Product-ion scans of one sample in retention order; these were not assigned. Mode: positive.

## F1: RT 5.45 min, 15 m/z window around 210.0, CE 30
strong (>30%): 57.0707 69.0706 81.0704 93.0703 95.0859 107.0858 109.1014 121.1012 123.1170 135.1167 141.0004 149.0233 149.1324 205.1950

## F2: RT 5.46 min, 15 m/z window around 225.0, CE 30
strong (>30%): 225.0428
medium (5-30%): 93.0703 95.0495 95.0859 165.0546 223.0633 224.1280
weak (<5%): 57.0706 58.0659 79.0547 81.0705 141.0004 219.0467 222.1121

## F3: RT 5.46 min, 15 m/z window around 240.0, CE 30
strong (>30%): 58.0659 237.0791
medium (5-30%): 57.0707 67.0550 69.0705 81.0704 91.0584 95.0860 123.1169 223.0636 226.8936 235.1691 238.0797 239.0736

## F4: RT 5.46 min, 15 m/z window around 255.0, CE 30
strong (>30%): 55.0550 57.0706 67.0549 69.0706 71.0862 81.0703 83.0861 95.0859 98.9845 109.1014 149.0234 209.1170 249.1838 251.0467

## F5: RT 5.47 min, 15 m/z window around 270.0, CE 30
strong (>30%): 55.0550 57.0706 67.0549 69.0706 71.0863 81.0704 83.0861 88.0762 93.0370 95.0859 97.1016 109.1014 121.1014 218.8682

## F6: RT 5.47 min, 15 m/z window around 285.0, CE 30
strong (>30%): 55.0550 57.0706 67.0549 69.0705 71.0862 81.0704 83.0860 95.0859 109.1014 121.1014 149.0232 218.8682 283.2628
medium (5-30%): 107.0857

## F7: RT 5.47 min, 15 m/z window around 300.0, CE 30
strong (>30%): 57.0707 67.0549 69.0705 71.0862 81.0704 83.0861 93.0371 95.0859 109.1013 149.0233 218.8682 299.0611
medium (5-30%): 97.1015 300.0630

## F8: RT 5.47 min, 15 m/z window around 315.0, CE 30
strong (>30%): 57.0706 69.0705 75.0267 77.0423 81.0705 83.0861 91.0581 93.0371 95.0858 109.1014 209.1170 237.1118
medium (5-30%): 67.0549 255.1227

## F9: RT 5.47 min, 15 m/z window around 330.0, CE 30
strong (>30%): 75.0267 93.0371 325.2918
medium (5-30%): 95.0162 326.2949
weak (<5%): 57.0707 69.0706 81.0704 83.0860 94.0357 95.0340 95.0859 98.9844 109.1016

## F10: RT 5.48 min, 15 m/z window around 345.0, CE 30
strong (>30%): 77.0423 91.0579 93.0371 329.3232
medium (5-30%): 57.0707 75.0267 79.0216 81.0704 83.0861 97.1016 105.0735 323.2769 330.3258 339.2702

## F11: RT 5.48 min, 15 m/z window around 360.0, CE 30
strong (>30%): 93.0371 95.0859
medium (5-30%): 57.0706 67.0550 69.0706 71.0862 75.0267 81.0705 83.0862 90.9772 91.0581 107.0527 109.1014 323.2753

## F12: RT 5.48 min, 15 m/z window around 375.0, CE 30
strong (>30%): 91.0579 93.0371 285.0094 355.0705
medium (5-30%): 57.0707 69.0705 73.0475 75.0267 81.0704 95.0858 109.1013 115.0868 268.2629 356.0715

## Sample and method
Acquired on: Thermo Q Exactive Orbitrap
Run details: method: positive ion mode, C18 reversed phase; material: small molecule standard mixes; run type: standard; sample source: standards (STD); chromatography: Reversed phase; Thermo Hypersil GOLD aQ C18 (100 x 2.1mm,1.9um); pulldowngroup: standards
Study: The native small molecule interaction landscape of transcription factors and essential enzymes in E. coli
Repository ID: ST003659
